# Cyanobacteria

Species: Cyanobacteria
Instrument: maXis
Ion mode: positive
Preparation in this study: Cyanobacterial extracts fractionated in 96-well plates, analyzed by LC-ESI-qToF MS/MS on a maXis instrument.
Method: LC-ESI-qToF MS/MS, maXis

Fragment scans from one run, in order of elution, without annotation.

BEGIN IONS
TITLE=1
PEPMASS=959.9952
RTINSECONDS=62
922.004 83
871.844 80
856.243 77
816.117 63
798.672 65
789.995 65
783.141 100
736.642 92
650.671 72
212.119 72
END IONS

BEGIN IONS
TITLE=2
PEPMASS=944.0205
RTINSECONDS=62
902.543 71
883.814 86
850.713 100
843.889 94
794.628 92
764.573 88
763.270 86
754.646 78
604.806 92
395.472 82
END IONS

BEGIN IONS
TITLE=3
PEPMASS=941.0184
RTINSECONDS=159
907.779 57
843.228 71
751.738 57
747.716 63
727.320 79
454.005 100
395.483 66
387.933 62
294.951 54
183.035 63
END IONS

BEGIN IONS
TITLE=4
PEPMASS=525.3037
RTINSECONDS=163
521.765 51
520.025 57
507.996 100
495.515 57
464.861 49
454.934 51
451.990 55
424.972 53
411.852 68
198.003 49
END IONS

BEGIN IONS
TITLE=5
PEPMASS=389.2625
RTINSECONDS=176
338.086 29
312.921 37
289.982 23
275.041 23
216.931 31
205.135 28
179.147 25
167.036 26
150.026 23
149.023 100
END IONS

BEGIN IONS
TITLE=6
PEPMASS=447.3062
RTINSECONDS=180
445.014 60
419.867 76
341.012 63
230.932 66
229.046 58
167.064 76
148.980 58
141.038 100
132.968 63
115.012 63
END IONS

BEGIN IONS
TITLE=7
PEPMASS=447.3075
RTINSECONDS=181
437.231 88
427.091 74
389.184 74
365.197 96
347.185 76
236.136 100
201.135 82
166.851 98
158.957 76
109.064 72
END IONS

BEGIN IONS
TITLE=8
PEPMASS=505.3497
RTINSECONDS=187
503.315 75
503.284 100
457.996 97
403.822 74
329.187 80
264.992 75
254.041 79
213.108 64
209.000 69
135.004 80
END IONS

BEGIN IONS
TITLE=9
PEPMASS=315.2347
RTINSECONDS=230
313.209 100
294.073 63
290.884 42
282.063 44
266.101 58
235.134 60
213.074 52
186.933 42
120.102 49
105.032 48
END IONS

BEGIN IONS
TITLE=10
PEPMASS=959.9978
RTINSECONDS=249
945.427 86
912.997 91
827.857 86
740.068 86
720.792 93
677.993 91
510.840 84
407.272 84
349.186 84
348.933 100
END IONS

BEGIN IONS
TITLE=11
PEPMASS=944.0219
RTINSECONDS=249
876.867 59
771.736 91
688.370 100
547.821 53
524.409 56
448.910 64
417.119 58
283.150 53
280.887 64
END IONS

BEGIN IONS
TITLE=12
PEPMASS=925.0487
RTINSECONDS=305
923.010 32
922.009 100
790.993 2
789.984 10
677.978 3
END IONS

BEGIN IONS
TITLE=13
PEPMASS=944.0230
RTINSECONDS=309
914.007 91
906.880 67
906.628 100
900.389 84
898.467 79
893.874 65
890.735 76
850.984 65
835.766 68
659.900 70
END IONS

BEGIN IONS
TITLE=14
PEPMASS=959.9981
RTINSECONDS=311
932.785 83
914.808 78
903.168 70
872.076 87
866.250 100
748.702 78
702.851 83
701.691 85
477.844 83
473.575 76
END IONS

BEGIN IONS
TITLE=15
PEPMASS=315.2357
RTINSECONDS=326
313.329 77
313.157 90
291.098 90
278.006 90
258.287 77
257.185 83
255.184 96
239.179 100
187.112 92
181.029 85
END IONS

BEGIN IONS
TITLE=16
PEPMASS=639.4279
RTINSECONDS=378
637.231 68
636.451 64
636.197 100
542.890 67
519.844 58
498.883 86
406.999 68
382.877 91
305.913 87
227.954 62
END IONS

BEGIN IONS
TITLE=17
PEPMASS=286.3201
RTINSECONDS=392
284.299 73
284.203 54
274.922 55
229.076 66
217.016 72
216.062 100
214.940 54
156.981 63
152.071 75
129.086 59
END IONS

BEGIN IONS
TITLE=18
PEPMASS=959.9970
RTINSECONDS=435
860.584 86
785.770 68
581.372 67
447.907 70
445.841 74
366.902 68
292.934 100
273.186 73
209.118 82
158.964 85
END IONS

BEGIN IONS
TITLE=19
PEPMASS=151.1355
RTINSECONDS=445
151.132 68
149.118 28
142.940 21
136.107 21
135.104 100
134.956 21
134.097 21
132.006 24
120.080 50
111.093 21
END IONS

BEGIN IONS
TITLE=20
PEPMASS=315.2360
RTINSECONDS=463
313.284 44
313.210 100
313.129 55
300.262 46
290.996 45
249.922 45
191.854 54
186.133 64
139.039 72
137.058 42
END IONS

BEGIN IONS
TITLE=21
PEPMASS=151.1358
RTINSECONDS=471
136.103 20
135.103 100
134.096 25
133.092 26
132.003 19
120.082 34
END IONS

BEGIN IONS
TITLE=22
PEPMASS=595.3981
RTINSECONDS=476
593.367 49
573.053 52
527.298 75
392.920 56
325.060 68
265.955 56
226.952 100
220.933 45
158.963 62
129.057 46
END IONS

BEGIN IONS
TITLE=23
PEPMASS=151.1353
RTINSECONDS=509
136.112 25
135.104 100
134.122 15
134.095 41
133.947 14
130.972 13
130.094 14
121.081 13
106.063 13
94.066 12
END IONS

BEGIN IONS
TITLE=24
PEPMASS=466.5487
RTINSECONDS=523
464.286 61
463.771 100
463.374 61
431.773 73
364.786 55
329.148 53
265.956 56
262.923 79
245.051 58
242.281 87
END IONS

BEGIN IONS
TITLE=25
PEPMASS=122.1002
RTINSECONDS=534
120.085 23
108.868 11
108.087 14
107.105 15
107.071 100
106.065 66
105.069 17
104.048 19
103.956 28
93.059 19
END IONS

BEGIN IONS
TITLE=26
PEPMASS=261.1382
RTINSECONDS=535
259.116 95
259.077 100
240.135 61
240.089 39
238.147 71
107.969 46
END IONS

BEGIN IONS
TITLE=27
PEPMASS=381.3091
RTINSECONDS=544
379.219 50
379.191 64
340.870 53
340.231 61
315.847 49
315.119 86
264.927 71
242.159 63
226.943 54
158.975 100
END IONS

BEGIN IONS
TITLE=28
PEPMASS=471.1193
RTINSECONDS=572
469.286 41
468.258 19
399.873 19
288.068 19
174.111 18
172.112 100
141.128 21
129.990 23
128.138 18
116.052 65
END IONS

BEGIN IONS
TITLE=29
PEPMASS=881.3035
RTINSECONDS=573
475.100 16
474.104 15
473.101 82
472.105 29
471.103 100
288.031 7
286.032 12
226.952 8
173.115 6
172.115 16
END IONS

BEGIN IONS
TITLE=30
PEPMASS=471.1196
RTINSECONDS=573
469.383 14
469.289 29
469.241 18
468.534 19
395.163 16
286.037 39
270.032 15
173.116 24
172.115 100
116.052 35
END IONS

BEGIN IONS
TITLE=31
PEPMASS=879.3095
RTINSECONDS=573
475.099 9
474.102 14
473.103 61
472.105 23
471.104 100
286.031 5
268.030 4
226.950 5
200.951 4
172.114 15
END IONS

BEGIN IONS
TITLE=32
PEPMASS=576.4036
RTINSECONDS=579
574.406 95
566.388 90
469.771 100
441.775 98
440.263 86
439.257 86
306.896 95
301.212 83
254.143 95
226.949 83
END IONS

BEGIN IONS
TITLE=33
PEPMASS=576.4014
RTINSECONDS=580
574.586 43
574.411 100
574.344 58
573.900 68
566.894 49
565.893 40
443.861 49
439.250 46
144.075 43
134.090 38
END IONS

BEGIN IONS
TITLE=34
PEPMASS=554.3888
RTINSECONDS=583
552.357 100
551.895 44
551.620 38
551.345 98
550.850 34
543.385 69
328.975 45
292.857 34
166.091 36
100.959 40
END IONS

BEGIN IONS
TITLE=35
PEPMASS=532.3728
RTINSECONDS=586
529.886 54
529.819 61
521.871 79
465.212 100
447.744 52
361.790 51
254.141 57
226.952 80
183.216 53
133.087 51
END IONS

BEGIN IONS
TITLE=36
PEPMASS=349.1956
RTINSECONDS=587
347.171 100
347.133 47
310.929 38
301.886 37
295.232 34
290.095 58
286.105 36
218.174 44
145.964 45
137.068 34
END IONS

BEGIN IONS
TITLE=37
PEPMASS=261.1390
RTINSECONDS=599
259.284 44
259.110 100
259.079 54
175.954 54
END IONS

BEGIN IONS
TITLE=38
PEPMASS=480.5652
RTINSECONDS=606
478.294 31
478.194 29
445.280 29
414.272 36
413.265 100
344.089 31
325.060 42
289.180 28
249.143 29
242.281 28
END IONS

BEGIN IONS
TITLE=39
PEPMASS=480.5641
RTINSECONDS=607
477.328 87
441.312 70
424.300 62
413.271 100
374.274 87
257.265 65
256.308 70
189.092 74
175.137 67
174.111 70
END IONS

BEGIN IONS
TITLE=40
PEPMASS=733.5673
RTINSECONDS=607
731.411 86
730.573 63
430.919 75
362.926 73
351.228 73
298.978 59
294.946 62
226.950 100
158.963 70
156.986 62
END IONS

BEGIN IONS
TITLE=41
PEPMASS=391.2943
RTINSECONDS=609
389.271 100
389.213 76
386.970 78
327.273 56
321.171 59
265.966 59
245.101 63
167.037 56
149.023 58
90.976 55
END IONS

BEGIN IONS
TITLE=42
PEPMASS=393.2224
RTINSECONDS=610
391.343 63
391.291 60
391.257 65
391.213 100
391.154 62
386.692 68
371.453 65
328.196 66
288.936 77
168.041 69
END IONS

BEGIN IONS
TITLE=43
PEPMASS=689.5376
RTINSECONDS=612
619.331 59
468.801 56
420.885 75
401.951 69
351.191 51
301.143 55
267.084 60
236.137 65
226.951 100
158.968 58
END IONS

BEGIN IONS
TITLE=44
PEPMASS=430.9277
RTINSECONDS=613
429.325 7
311.293 10
294.933 13
262.127 6
226.951 100
184.889 6
158.965 13
145.985 6
127.140 6
117.964 7
END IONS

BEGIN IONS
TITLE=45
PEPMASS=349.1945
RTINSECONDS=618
347.253 100
347.033 76
306.018 59
243.949 61
230.042 79
215.998 71
165.077 57
160.131 59
158.962 59
130.020 64
END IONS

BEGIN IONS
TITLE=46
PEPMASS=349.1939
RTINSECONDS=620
347.251 59
347.165 60
347.125 64
327.173 81
303.173 64
192.945 92
187.096 81
160.140 100
150.094 87
116.099 65
END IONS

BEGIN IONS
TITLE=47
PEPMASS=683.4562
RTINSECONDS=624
679.949 43
679.471 42
638.871 50
613.341 100
479.103 42
401.028 42
345.903 40
263.085 50
197.975 80
158.965 40
END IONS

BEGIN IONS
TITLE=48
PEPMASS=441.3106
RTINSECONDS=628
439.362 49
439.287 68
439.238 100
439.194 47
438.235 82
371.161 85
253.132 46
226.949 51
177.112 53
90.975 47
END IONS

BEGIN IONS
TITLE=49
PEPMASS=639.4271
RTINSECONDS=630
637.382 100
637.298 51
570.304 52
569.317 54
565.344 53
507.146 51
364.931 46
289.156 48
284.269 55
226.951 77
END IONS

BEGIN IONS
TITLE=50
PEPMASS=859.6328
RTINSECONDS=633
651.921 5
443.307 6
442.301 33
441.296 100
385.058 7
238.949 5
226.950 12
199.035 6
171.000 7
158.963 7
END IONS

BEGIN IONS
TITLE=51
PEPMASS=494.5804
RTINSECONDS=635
427.121 26
362.922 52
357.149 26
354.113 26
288.920 25
271.319 25
270.316 27
226.953 100
215.118 26
158.963 35
END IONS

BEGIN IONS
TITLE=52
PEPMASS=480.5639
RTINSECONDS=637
450.372 8
449.046 7
442.301 33
441.298 100
315.147 8
314.858 9
305.142 9
256.298 9
228.268 7
226.958 9
END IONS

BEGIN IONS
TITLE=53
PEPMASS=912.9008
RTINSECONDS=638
496.572 12
495.569 48
494.564 100
441.300 7
439.153 6
430.911 8
380.988 6
362.931 8
265.966 5
226.951 9
END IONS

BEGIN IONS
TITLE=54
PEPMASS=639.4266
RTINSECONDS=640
606.403 43
333.216 44
321.118 37
283.263 100
244.173 44
227.958 44
226.985 40
226.952 98
217.087 37
158.963 55
END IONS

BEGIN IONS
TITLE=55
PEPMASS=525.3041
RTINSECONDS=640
522.817 42
522.594 100
521.830 42
490.814 52
490.334 44
386.864 45
374.844 44
216.923 42
184.885 42
158.963 40
END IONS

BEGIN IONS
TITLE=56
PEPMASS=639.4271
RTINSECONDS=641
615.380 52
570.332 77
569.313 60
567.319 53
504.916 55
294.928 60
283.260 100
265.968 60
226.951 78
129.993 66
END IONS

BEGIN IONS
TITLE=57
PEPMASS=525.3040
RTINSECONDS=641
522.593 60
456.844 63
455.284 61
441.298 56
371.220 61
330.851 55
263.971 61
253.874 65
226.946 55
108.081 100
END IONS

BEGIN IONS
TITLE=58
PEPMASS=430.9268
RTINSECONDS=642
429.317 23
429.245 11
428.286 8
362.917 7
346.133 6
294.935 12
226.951 100
158.962 15
149.028 7
133.088 7
END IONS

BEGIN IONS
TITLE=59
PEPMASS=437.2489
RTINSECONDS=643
435.391 78
434.292 70
434.258 70
415.143 81
346.152 98
302.190 100
274.303 83
239.156 77
212.067 77
188.097 73
END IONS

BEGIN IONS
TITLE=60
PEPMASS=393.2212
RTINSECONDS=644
391.312 55
391.267 100
390.275 72
353.174 77
327.223 55
296.914 68
249.863 54
226.967 62
189.086 53
179.115 53
END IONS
